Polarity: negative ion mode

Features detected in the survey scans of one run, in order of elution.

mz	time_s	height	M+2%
174.890	402	1.8e1	-
482.703	402	1.7e1	-
488.771	402	1.2e1	-
123.965	402	1.2e1	-
204.882	403	1.5e1	-
488.644	403	1.3e1	-
498.597	403	6.1e0	-
429.786	404	2.9e1	-
218.822	404	2.2e1	-
100.928	404	1.3e1	-
360.716	405	3.0e1	-
320.751	405	1.9e1	-
245.853	405	1.6e1	-
176.846	405	1.2e1	-
536.697	405	1.1e1	-
248.931	406	3.0e1	-
189.881	406	1.4e1	-
174.856	406	1.4e1	-
644.611	406	1.3e1	-
259.815	407	1.8e1	-
234.862	407	1.6e1	-
316.854	407	1.5e1	-
636.582	407	1.5e1	-
270.853	408	3.2e1	-
222.817	408	2.4e1	-
219.816	408	1.4e1	-
727.061	409	2.6e1	-
247.930	409	1.5e1	-
102.960	409	9.8e0	-
525.233	410	3.3e1	-
216.822	410	2.1e1	-
618.142	411	3.2e1	-
648.097	411	2.4e1	-
724.040	411	1.5e1	-
627.133	411	1.1e1	-
259.819	412	2.0e1	-
729.051	412	1.7e1	-
271.853	412	1.4e1	-
651.616	412	1.2e1	-
493.064	413	2.2e1	-
163.884	413	1.7e1	-
722.027	413	1.3e1	-
324.737	413	1.3e1	-
609.132	413	1.0e1	-
649.111	414	2.1e1	-
299.774	414	2.0e1	-
217.822	414	1.8e1	-
534.667	414	1.3e1	-
307.773	415	3.6e1	-
242.854	415	2.9e1	-
296.783	415	2.5e1	-
492.080	415	1.8e1	-
490.773	415	1.6e1	-
549.716	415	1.2e1	-
505.731	415	9.1e0	-
362.714	416	3.6e1	-
363.704	416	2.5e1	-
115.916	416	1.9e1	-
359.712	416	1.8e1	-
220.823	417	3.1e1	-
202.888	417	2.7e1	-
366.713	417	2.3e1	-
320.751	418	2.2e1	-
494.709	418	1.9e1	-
248.857	418	1.1e1	-
318.751	419	1.9e1	-
410.743	419	1.2e1	-
403.706	419	9.4e0	-
480.701	420	1.6e1	-
220.821	421	3.1e1	-
298.782	421	2.4e1	-
245.852	421	1.2e1	-
475.792	421	1.1e1	-
715.535	421	9.8e0	-
300.775	422	3.2e1	-
429.787	422	3.0e1	-
320.743	422	2.4e1	-
222.822	422	2.4e1	-
217.821	422	1.9e1	-
418.787	422	1.6e1	-
486.687	424	1.8e1	-
206.865	424	1.4e1	-
540.697	424	1.1e1	-
142.889	425	2.6e1	-
363.711	425	2.2e1	-
632.571	425	1.9e1	-
187.881	425	1.5e1	-
104.927	425	1.1e1	-
245.804	425	1.0e1	-
342.838	427	1.9e1	-
188.878	427	1.9e1	-
379.699	427	9.1e0	-
200.889	428	1.8e1	-
180.934	428	1.7e1	-
430.793	428	1.6e1	-
337.780	428	9.1e0	-
145.892	429	2.4e1	-
239.862	429	1.6e1	-
216.819	429	1.5e1	-
590.550	429	1.0e1	-
